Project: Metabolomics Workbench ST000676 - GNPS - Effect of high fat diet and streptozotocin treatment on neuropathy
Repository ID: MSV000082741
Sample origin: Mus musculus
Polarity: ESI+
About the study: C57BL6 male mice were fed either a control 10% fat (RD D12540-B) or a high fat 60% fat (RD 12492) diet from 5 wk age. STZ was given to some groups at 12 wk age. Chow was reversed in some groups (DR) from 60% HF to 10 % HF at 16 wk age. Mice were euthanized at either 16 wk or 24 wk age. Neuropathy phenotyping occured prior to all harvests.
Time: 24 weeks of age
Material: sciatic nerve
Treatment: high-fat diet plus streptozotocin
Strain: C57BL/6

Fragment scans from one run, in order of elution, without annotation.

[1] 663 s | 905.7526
- above 30% of base peak: 603.5324	604.5377	605.5490	606.5529
- 5-30%: 632.5653	888.8042
- below 5%: 578.5228

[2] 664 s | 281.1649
- above 30% of base peak: 149.0226	150.0264	151.0280
- 5-30%: 206.0892	207.0902	281.1635

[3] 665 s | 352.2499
- above 30% of base peak: 74.0975	352.2494
- below 5%: 279.0884

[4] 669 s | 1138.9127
- above 30% of base peak: 502.2899	1138.9133
- 5-30%: 752.5547
- below 5%: 459.2469	856.7491

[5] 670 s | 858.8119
- above 30% of base peak: 561.5598	858.8180
- 5-30%: 559.5436	841.8015
- below 5%: 184.0716	587.5692	613.5779	630.5997

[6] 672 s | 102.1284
- above 30% of base peak: 60.0469	102.1273
- 5-30%: 58.0671	60.0830	74.0981
- below 5%: 57.0724

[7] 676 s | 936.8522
- above 30% of base peak: 578.5190	579.5198	606.5529	607.5576	634.5863	635.5877	636.5985	637.6011	662.6165	663.6181
- 5-30%: 577.5191	605.5522	608.5676	609.5743	613.5690	633.5813	661.6105
- below 5%: 854.7294

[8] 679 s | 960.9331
- above 30% of base peak: 603.5344	661.6122
- 5-30%: 575.5020	577.5176	605.5484	631.5666	633.5802	659.5961	663.6296	687.6290	689.6436	943.8608

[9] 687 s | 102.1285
- above 30% of base peak: 60.0469	60.0834	102.1276
- 5-30%: 58.0680	74.0976
- below 5%: 57.0720

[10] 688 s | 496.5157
- above 30% of base peak: 496.5156
- 5-30%: 408.4139	414.2668	479.4919
- below 5%: 112.1113	184.0675	301.1423	377.1346	422.4105	422.4286	422.4457	439.4573	478.2150	478.2317	479.3968	494.9383

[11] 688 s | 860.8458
- above 30% of base peak: 561.5562	563.5767	860.8414
- 5-30%: 561.4816	563.4979	575.5047	587.5009	587.5681	675.6284
- below 5%: 184.0737	263.2416	265.2484	559.5398	573.4838	589.5176	589.5876	601.5184	603.5416	661.5951	687.6115	843.7440	843.8217

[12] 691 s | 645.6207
- above 30% of base peak: 645.6177
- below 5%: 177.1090	301.1378	367.1736

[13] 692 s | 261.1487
- above 30% of base peak: 98.9751	159.0310	201.0668	226.1410
- 5-30%: 139.9969	140.9757	141.0083	142.0334	158.9952	242.9790	244.1196	244.1288	244.1598

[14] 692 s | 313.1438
- above 30% of base peak: 91.0542	149.0225	205.0800	313.1466
- 5-30%: 105.0294	226.9841	239.0724	281.2476	296.2330
- below 5%: 121.0301	278.2189	295.1885	295.2528

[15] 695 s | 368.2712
- above 30% of base peak: 88.1120	89.1152	368.2673
- 5-30%: 90.1199	323.3115
- below 5%: 199.9616

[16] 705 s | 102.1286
- above 30% of base peak: 60.0468	102.1273
- 5-30%: 58.0674	60.0831	74.0975

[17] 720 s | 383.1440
- above 30% of base peak: 301.1403
- 5-30%: 383.1437

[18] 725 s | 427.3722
- above 30% of base peak: 105.0287	185.1161	383.1808	427.3745
- 5-30%: 139.1101	149.0175	203.1304	262.9799	297.2416	301.1375	315.2489	341.1352	344.9838	410.3944
- below 5%: 62.9841	88.1132	121.1025	149.0953	409.3590	410.2833	410.4179
